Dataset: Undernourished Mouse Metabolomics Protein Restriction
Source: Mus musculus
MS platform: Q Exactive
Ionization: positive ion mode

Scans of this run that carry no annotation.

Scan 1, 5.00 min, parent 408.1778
# peak_mz  RelativeIntensity
69.0356  89
105.0367  1000
107.0523  302
127.0428  72
267.0940  246

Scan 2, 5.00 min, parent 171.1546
# peak_mz  RelativeIntensity
55.0562  234
72.0466  1000
83.0879  260
89.0736  797
89.9425  91
93.0724  51
100.1151  45
107.0887  66
111.0837  98
125.1000  75
130.9702  75
148.9814  94
171.1543  980

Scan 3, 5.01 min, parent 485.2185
# peak_mz  RelativeIntensity
172.0921  107
216.0831  74
243.0949  1000
244.1018  88
257.1099  44
378.1645  694
379.1721  61

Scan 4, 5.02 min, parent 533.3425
# peak_mz  RelativeIntensity
81.0723  100
93.0727  68
95.0883  86
105.0730  94
107.0887  112
119.0893  122
121.1045  77
126.0257  1000
133.1051  98
145.1056  90
147.1215  94
157.1053  67
159.1216  145
161.1376  115
199.1539  70
208.0690  61
319.2519  84
337.2626  189
355.2723  96
462.2806  458
480.2919  796
498.3026  79

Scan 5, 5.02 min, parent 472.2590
# peak_mz  RelativeIntensity
108.0477  63
124.0794  112
138.0954  61
168.0703  70
180.1073  1000
303.1792  210
347.1700  296
472.2576  68

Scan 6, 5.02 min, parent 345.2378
# peak_mz  RelativeIntensity
55.0563  150
57.0354  193
67.0563  146
71.0513  105
79.0566  207
81.0723  231
83.0879  99
93.0726  180
95.0521  120
95.0884  202
99.0833  148
105.0729  136
107.0525  113
107.0888  170
109.0681  157
119.0889  129
121.0688  110
121.1048  133
123.0843  279
133.1053  101
149.1006  236
291.2041  1000

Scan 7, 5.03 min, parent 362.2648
# peak_mz  RelativeIntensity
55.0562  188
57.0354  188
67.0563  302
69.0721  136
79.0564  248
81.0723  296
91.0570  166
93.0728  286
95.0885  204
97.0678  235
105.0731  126
107.0887  196
109.0682  127
109.1044  142
123.0841  309
131.0895  151
137.1003  129
149.1007  135
273.1925  237
291.2039  1000
309.2148  387
327.2267  129

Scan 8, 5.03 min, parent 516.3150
# peak_mz  RelativeIntensity
81.0723  83
91.0569  69
93.0726  90
95.0882  122
105.0733  110
107.0888  86
108.0147  75
119.0892  111
126.0258  1000
131.0896  72
133.1053  101
145.1055  70
147.1210  105
157.1060  94
159.1221  130
161.1374  81
199.1537  74
319.2514  81
337.2619  205
355.2737  101
462.2810  345
480.2926  313

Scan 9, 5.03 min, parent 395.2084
# peak_mz  RelativeIntensity
96.0837  42
120.0844  134
121.0920  45
124.0795  238
197.0895  45
198.0974  156
212.1133  351
226.1293  413
254.1245  76
255.0960  50
270.1200  55
271.1282  1000
272.1359  595
395.2080  926

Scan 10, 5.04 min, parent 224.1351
# peak_mz  RelativeIntensity
58.0671  159
60.0827  90
77.0407  38
79.0565  227
91.0570  186
93.0727  678
95.0519  58
105.0480  33
113.9674  27
119.0529  112
121.0685  219
141.9626  32
159.9738  30
165.0596  404
224.1347  1000

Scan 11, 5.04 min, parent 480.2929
# peak_mz  RelativeIntensity
79.0567  56
81.0723  88
85.0674  66
93.0727  73
95.0883  89
105.0732  98
107.0888  98
109.1044  65
119.0892  92
121.1049  72
126.0258  1000
133.1053  106
145.1056  89
147.1216  103
159.1217  123
161.1376  71
173.1373  56
319.2503  74
337.2630  189
355.2735  87
462.2805  290
480.2917  162

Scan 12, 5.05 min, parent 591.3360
# peak_mz  RelativeIntensity
136.0799  182
164.0759  192
211.1298  84
225.1450  85
299.1513  55
299.1845  172
343.1756  1000
466.2483  113
467.2532  44
591.3339  473

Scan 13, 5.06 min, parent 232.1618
# peak_mz  RelativeIntensity
55.0563  74
57.0354  95
59.0512  84
69.0720  60
79.0571  52
95.0885  205
97.0678  1000
99.0472  244
101.0628  107
109.1045  102
115.0791  53
123.0841  201
137.1004  73
157.0905  42
174.1324  51
215.1349  68

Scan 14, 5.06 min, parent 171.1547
# peak_mz  RelativeIntensity
55.0563  230
69.0719  41
72.0466  1000
79.0566  54
83.0881  325
89.0737  994
89.9425  59
93.0727  51
100.1154  55
111.0838  86
125.0999  94
130.9707  65
148.9813  136
171.1544  980

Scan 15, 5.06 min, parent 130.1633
# peak_mz  RelativeIntensity
57.0718  75
74.0259  112
74.0987  110
84.0834  29
87.0068  120
88.1148  520
113.9670  38
130.1630  1000

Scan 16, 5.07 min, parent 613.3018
# peak_mz  RelativeIntensity
95.0883  93
105.0731  112
107.0888  91
119.0893  106
126.0258  761
133.1052  107
145.1057  105
157.1060  130
159.1217  155
171.1223  101
185.1378  110
199.1539  138
208.0699  133
209.1388  256
213.1699  110
227.1497  181
319.2519  225
337.2625  341
462.2810  1000
480.2919  532
498.3031  422
516.3149  207

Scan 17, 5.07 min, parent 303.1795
# peak_mz  RelativeIntensity
96.0836  50
120.0849  110
121.0923  70
124.0795  352
138.0957  99
162.0959  43
180.1073  1000
303.1795  79

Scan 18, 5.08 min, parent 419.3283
# peak_mz  RelativeIntensity
57.0719  447
71.0878  1000
79.0566  53
85.1038  569
91.0564  44
121.0329  48
126.0239  56
149.0281  901
168.2199  47
287.2120  50
377.0474  49

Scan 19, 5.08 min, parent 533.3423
# peak_mz  RelativeIntensity
81.0723  74
93.0728  70
95.0885  82
105.0732  109
107.0888  81
108.0148  68
119.0892  75
121.1050  63
126.0259  1000
133.1053  84
145.1057  77
147.1216  77
159.1219  142
161.1375  101
173.1377  60
199.1539  61
319.2520  80
337.2622  154
355.2737  77
462.2813  375
480.2923  790
498.3037  83

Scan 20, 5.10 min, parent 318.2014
# peak_mz  RelativeIntensity
55.0561  88
57.0354  122
59.0512  69
69.0721  57
73.0669  43
83.0515  55
93.0727  50
95.0884  102
97.0678  676
99.0470  1000
101.0628  237
107.0885  44
109.0679  97
109.1048  47
111.0473  73
115.0789  195
123.0842  112
137.1001  71
157.0908  429
183.1071  52
318.1997  121

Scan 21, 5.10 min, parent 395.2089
# peak_mz  RelativeIntensity
96.0835  51
107.0525  41
120.0844  117
124.0795  214
198.0972  180
211.1060  45
212.1132  307
226.1294  403
254.1256  91
270.1202  64
271.1284  1000
272.1360  572
395.2084  971

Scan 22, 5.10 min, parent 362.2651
# peak_mz  RelativeIntensity
55.0561  184
57.0354  172
67.0564  333
69.0720  177
79.0566  220
81.0722  472
83.0515  184
91.0570  238
93.0727  280
95.0883  248
97.0678  382
99.0835  179
105.0729  241
107.0889  244
109.0683  227
109.1046  240
119.0892  234
123.0841  351
131.0895  175
273.1924  239
291.2041  1000
309.2150  408

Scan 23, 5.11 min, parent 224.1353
# peak_mz  RelativeIntensity
58.0671  130
60.0828  81
77.0407  35
79.0566  232
91.0570  204
93.0727  792
95.0520  52
105.0481  46
113.9669  60
119.0527  84
121.0686  248
165.0597  424
224.1348  1000

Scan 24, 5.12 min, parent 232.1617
# peak_mz  RelativeIntensity
55.0561  75
57.0356  48
59.0511  80
69.0720  91
79.0565  94
95.0882  178
97.0677  1000
99.0471  277
101.0627  157
109.1049  44
123.0847  85
137.1004  151
139.0791  49
215.1340  58

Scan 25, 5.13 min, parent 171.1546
# peak_mz  RelativeIntensity
55.0561  209
72.0466  1000
81.0723  59
83.0880  313
89.0736  943
89.9424  75
93.0725  64
100.1149  71
107.0889  72
111.0838  153
125.1002  60
148.9815  128
153.0953  44
171.1543  937

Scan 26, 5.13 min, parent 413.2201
# peak_mz  RelativeIntensity
55.0561  45
67.0563  53
79.0567  47
81.0722  96
83.0878  44
95.0887  62
107.0524  97
107.0889  44
120.0847  166
124.0799  149
134.1002  75
136.0800  96
164.0752  166
166.0910  61
179.0990  80
182.0863  113
189.1184  63
272.1359  330
277.2240  64
288.1003  60
288.1317  1000
290.1469  63

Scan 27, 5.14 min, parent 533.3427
# peak_mz  RelativeIntensity
81.0723  88
93.0726  62
95.0884  83
105.0731  109
107.0889  74
108.0145  66
119.0892  94
126.0258  1000
133.1053  83
145.1052  82
147.1214  88
157.1056  70
159.1217  147
161.1373  82
199.1541  73
208.0695  66
319.2518  71
337.2620  161
355.2742  89
462.2809  426
480.2922  702
498.3057  84

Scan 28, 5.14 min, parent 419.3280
# peak_mz  RelativeIntensity
57.0718  433
71.0877  1000
85.1038  607
95.0885  81
99.0466  44
105.0731  48
127.1520  94
149.0279  953
167.8064  49
298.0089  51
401.2742  50
408.4187  49

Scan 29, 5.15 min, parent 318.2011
# peak_mz  RelativeIntensity
55.0561  96
57.0354  101
59.0511  114
67.0563  80
69.0720  116
73.0671  90
83.0517  61
95.0884  164
97.0677  896
99.0470  1000
101.0627  402
109.0683  73
109.1042  70
115.0789  470
123.0840  209
125.0635  83
137.1004  121
155.1113  59
157.0906  446
165.0963  68
301.1726  99
318.2001  170

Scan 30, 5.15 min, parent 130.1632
# peak_mz  RelativeIntensity
57.0718  73
74.0258  106
74.0985  113
78.0011  42
84.0834  41
86.0990  37
87.0067  158
88.1147  508
113.9668  51
130.1630  1000

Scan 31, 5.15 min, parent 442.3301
# peak_mz  RelativeIntensity
70.0672  90
79.0566  109
81.0723  168
93.0727  167
95.0886  133
105.0733  136
107.0888  104
119.0890  108
133.1051  133
143.0896  86
145.1054  152
157.1061  101
159.1211  113
185.1381  98
225.1701  85
272.1373  172
273.1394  294
317.2356  84
335.2468  195
353.2588  585
371.2687  1000
389.2776  306

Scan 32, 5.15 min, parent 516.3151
# peak_mz  RelativeIntensity
55.0561  77
81.0722  117
95.0886  136
105.0730  162
107.0886  122
108.0149  78
109.1044  81
119.0893  114
121.1041  101
126.0258  1000
131.0892  103
133.1057  85
145.1055  105
147.1211  102
157.1057  82
159.1216  206
161.1372  85
185.1381  96
209.1391  91
337.2630  188
462.2822  314
480.2912  318

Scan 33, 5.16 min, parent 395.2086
# peak_mz  RelativeIntensity
120.0843  147
121.0923  64
124.0796  245
198.0976  162
211.1053  40
212.1134  284
226.1295  440
254.1248  102
270.1213  63
271.1284  1000
272.1362  557
395.2083  961

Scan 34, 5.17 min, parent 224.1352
# peak_mz  RelativeIntensity
58.0671  145
60.0828  94
77.0408  31
79.0566  229
91.0570  223
93.0727  723
95.0518  46
105.0478  41
113.9672  49
119.0527  82
121.0684  278
155.9798  41
159.9739  35
165.0596  427
200.9783  41
224.1347  1000

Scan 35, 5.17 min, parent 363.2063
# peak_mz  RelativeIntensity
57.0718  699
69.0722  54
72.0466  98
78.0395  81
85.0672  227
86.0992  214
91.0571  46
95.0883  60
102.0403  102
114.0408  102
114.0948  89
123.0837  62
131.0680  59
132.0517  167
142.0902  44
149.0788  240
156.1067  796
159.0630  50
233.1386  1000
261.1341  86
291.2043  110
345.1936  394

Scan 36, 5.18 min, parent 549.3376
# peak_mz  RelativeIntensity
81.0723  69
93.0728  76
95.0885  76
105.0730  113
107.0885  83
119.0891  67
126.0258  505
131.0898  56
143.0899  56
145.1056  99
159.1217  103
171.1221  76
197.1391  139
199.1539  112
213.1704  60
253.2034  98
307.2518  126
335.2471  83
460.2667  96
478.2764  1000
496.2881  244
514.2967  112

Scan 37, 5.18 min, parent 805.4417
# peak_mz  RelativeIntensity
120.0844  55
124.0794  128
136.0799  52
138.0952  101
164.0755  123
166.0914  42
180.1073  1000
258.1197  90
271.1505  46
272.1360  455
285.1683  87
303.1794  352
343.1752  498
344.1821  188
468.2632  73
591.3342  91
593.3477  85
668.3563  160
699.3898  65

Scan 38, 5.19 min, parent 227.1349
# peak_mz  RelativeIntensity
55.0561  121
67.0564  210
69.0720  116
79.0566  245
81.0724  207
83.0879  95
91.0569  84
93.0728  321
95.0520  82
95.0882  388
107.0523  77
107.0888  241
109.0680  130
117.0734  95
119.0891  105
121.1049  180
123.0844  192
135.1209  444
145.1053  279
163.1167  698
181.1274  138
227.1344  1000

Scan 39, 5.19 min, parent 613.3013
# peak_mz  RelativeIntensity
95.0883  88
105.0732  120
107.0888  88
119.0892  101
126.0258  679
133.1052  101
145.1055  112
157.1060  118
159.1216  132
183.1226  90
185.1383  107
199.1542  145
208.0700  128
209.1386  249
213.1700  112
227.1498  176
319.2513  210
337.2621  355
462.2807  1000
480.2918  540
498.3035  423
516.3146  188

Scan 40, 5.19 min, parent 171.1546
# peak_mz  RelativeIntensity
55.0561  248
57.0353  49
72.0466  1000
83.0880  288
89.0735  858
89.9427  78
93.0728  49
107.0884  44
111.0836  114
125.0999  88
130.9704  68
148.9818  70
171.1544  880

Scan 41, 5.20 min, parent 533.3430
# peak_mz  RelativeIntensity
81.0724  109
93.0727  90
95.0885  129
105.0733  99
107.0886  96
108.0146  80
119.0894  89
126.0257  1000
131.0895  91
133.1054  95
145.1055  91
147.1210  96
157.1061  104
159.1217  162
161.1375  103
199.1544  96
319.2500  72
337.2616  123
462.2811  446
479.2808  70
480.2919  814
498.3036  107

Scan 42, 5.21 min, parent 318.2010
# peak_mz  RelativeIntensity
55.0562  72
57.0354  107
59.0512  116
69.0721  126
79.0565  102
95.0884  264
97.0678  1000
99.0470  733
101.0628  545
109.0683  128
109.1046  130
111.0837  112
113.0632  159
115.0788  476
123.0844  249
125.0630  86
137.1001  182
155.1111  138
157.0909  347
165.0963  116
301.1729  180
318.2000  129

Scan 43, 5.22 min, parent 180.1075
# peak_mz  RelativeIntensity
106.0681  16
107.0762  22
120.0844  334
121.0923  257
134.1003  18
162.0957  66
168.1407  14
180.1073  1000

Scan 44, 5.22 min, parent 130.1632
# peak_mz  RelativeIntensity
57.0718  68
74.0258  96
74.0986  117
78.0010  41
84.0833  38
85.0675  27
87.0067  149
88.1147  470
107.9530  22
113.9666  20
130.1630  1000

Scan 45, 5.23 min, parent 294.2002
# peak_mz  RelativeIntensity
55.0561  291
57.0354  47
67.0563  109
69.0355  71
69.0720  84
79.0566  146
81.0721  121
83.0878  245
93.0726  67
97.1041  704
107.0886  211
125.0999  595
135.0845  144
153.0948  60
157.1269  57
189.1177  159
203.1335  559
227.1343  228
245.1430  47
259.1614  1000
276.2129  58

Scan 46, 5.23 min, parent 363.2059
# peak_mz  RelativeIntensity
57.0718  657
61.0126  78
72.0465  160
78.0395  124
81.0723  64
85.0673  314
86.0990  111
88.0242  69
95.0883  71
99.0583  55
102.0402  108
114.0408  83
114.0950  124
131.0678  87
132.0518  215
149.0790  385
156.1066  850
159.0635  58
233.1386  1000
261.1348  99
291.2025  56
345.1938  447

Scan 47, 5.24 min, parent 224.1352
# peak_mz  RelativeIntensity
58.0671  138
60.0828  92
77.0408  30
79.0565  208
91.0570  156
93.0727  631
95.0520  52
105.0480  36
113.9670  43
119.0526  59
121.0684  225
141.9632  28
165.0596  352
224.1347  1000

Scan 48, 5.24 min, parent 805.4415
# peak_mz  RelativeIntensity
107.0525  42
120.0846  43
124.0793  133
136.0797  76
138.0951  86
164.0754  123
180.1073  1000
211.1286  41
258.1205  61
272.1361  369
285.1678  64
303.1796  338
330.1667  63
343.1750  480
344.1823  160
468.2632  121
591.3326  67
593.3464  85
668.3531  160
699.3940  61

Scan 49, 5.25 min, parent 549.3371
# peak_mz  RelativeIntensity
81.0723  105
95.0882  100
105.0365  313
105.0731  119
106.0401  136
107.0522  199
107.0889  134
108.0557  103
126.0256  532
133.1056  130
143.0898  128
159.1218  142
185.1380  108
199.1544  130
253.2019  216
255.2183  151
335.2462  200
460.2658  203
478.2760  1000
496.2868  340
514.2972  278
532.3076  122

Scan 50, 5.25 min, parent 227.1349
# peak_mz  RelativeIntensity
55.0562  132
67.0563  134
79.0566  218
81.0724  282
83.0879  77
93.0727  299
95.0885  441
105.0730  106
107.0522  66
107.0887  198
109.0681  85
117.0735  83
119.0891  87
121.1049  161
123.0841  241
135.1211  356
145.1056  243
162.9726  73
163.1168  513
169.0910  100
181.1272  146
227.1343  1000

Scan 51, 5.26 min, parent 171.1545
# peak_mz  RelativeIntensity
55.0561  180
72.0465  1000
83.0879  362
89.0735  857
89.9429  43
93.0729  60
100.1151  82
107.0886  76
109.1041  86
111.0839  119
125.0999  86
130.9706  50
148.9816  108
171.1542  926

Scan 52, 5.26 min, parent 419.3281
# peak_mz  RelativeIntensity
57.0718  496
69.0719  47
71.0877  1000
81.0723  47
85.1037  560
93.0731  46
95.0887  46
97.0676  42
107.0892  55
127.1520  78
134.9992  45
143.8261  57
149.0279  857
167.0378  58
351.8163  46
399.9642  49

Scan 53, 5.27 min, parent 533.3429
# peak_mz  RelativeIntensity
67.0563  75
81.0723  102
93.0728  83
95.0883  84
105.0730  113
119.0891  77
121.1048  66
126.0258  1000
131.0893  80
133.1051  78
143.0897  63
145.1056  118
147.1214  83
159.1217  143
161.1375  102
173.1381  63
199.1541  82
319.2519  85
337.2623  159
462.2803  471
480.2920  718
498.3027  90

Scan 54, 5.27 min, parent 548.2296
# peak_mz  RelativeIntensity
69.0356  84
105.0367  1000
107.0523  517
127.0431  57
267.0942  281

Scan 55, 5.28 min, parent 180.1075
# peak_mz  RelativeIntensity
106.0683  20
107.0762  27
120.0844  371
121.0922  251
134.1005  19
162.0962  84
180.1073  1000

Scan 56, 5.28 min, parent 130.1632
# peak_mz  RelativeIntensity
57.0719  91
74.0258  84
74.0987  127
78.0010  30
84.0832  59
86.0989  24
87.0067  151
88.1147  569
113.9670  25
130.1630  1000

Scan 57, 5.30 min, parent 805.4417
# peak_mz  RelativeIntensity
124.0796  157
136.0799  67
138.0958  86
164.0760  121
180.1073  1000
258.1200  71
271.1526  46
272.1359  438
285.1674  56
303.1793  392
330.1685  51
343.1752  456
344.1829  186
468.2648  125
591.3334  82
593.3501  73
668.3542  141
699.3955  76

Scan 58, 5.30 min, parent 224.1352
# peak_mz  RelativeIntensity
58.0672  131
60.0828  87
79.0565  215
91.0570  205
93.0727  729
95.0521  37
103.0574  36
113.9672  62
119.0527  84
121.0684  235
159.9739  32
165.0596  392
200.9781  31
224.1348  1000

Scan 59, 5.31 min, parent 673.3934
# peak_mz  RelativeIntensity
81.0723  95
85.0675  73
95.0886  51
99.0046  44
105.0733  73
108.0147  73
109.1047  46
126.0257  1000
145.1059  74
159.1220  82
202.9288  49
208.0696  71
213.1702  50
337.2625  127
355.2759  82
462.2804  291
470.0601  48
480.2910  456
498.3000  81

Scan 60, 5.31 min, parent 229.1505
# peak_mz  RelativeIntensity
55.0561  72
67.0564  170
69.0719  99
79.0566  109
81.0722  464
91.0569  171
95.0884  108
97.0678  91
105.0733  252
107.0888  93
109.0681  109
119.0893  226
121.1048  149
123.1204  232
129.0735  102
133.1056  83
147.1213  769
157.1060  154
165.1321  312
175.1168  190
193.1285  134
229.1501  1000

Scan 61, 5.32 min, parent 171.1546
# peak_mz  RelativeIntensity
55.0562  233
67.0563  61
72.0466  987
83.0879  314
89.0736  943
89.9427  59
93.0725  74
95.0884  63
107.0886  92
109.1044  86
111.0838  165
125.0999  89
130.9702  90
135.1209  42
148.9816  135
153.0954  58
171.1542  1000

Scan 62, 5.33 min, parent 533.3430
# peak_mz  RelativeIntensity
81.0723  139
93.0726  113
95.0883  71
105.0729  79
107.0888  100
108.0146  94
119.0890  125
126.0257  1000
131.0897  99
133.1053  94
145.1056  84
147.1210  92
157.1061  69
159.1218  152
199.1539  93
213.1708  64
319.2508  87
337.2624  200
355.2737  96
462.2792  377
480.2912  793
498.3046  97

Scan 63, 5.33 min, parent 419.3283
# peak_mz  RelativeIntensity
55.0562  50
57.0718  562
71.0877  1000
81.0722  82
85.1038  448
109.1043  60
121.1048  54
127.1519  115
131.0895  62
149.0279  909
221.0261  56
315.9819  52
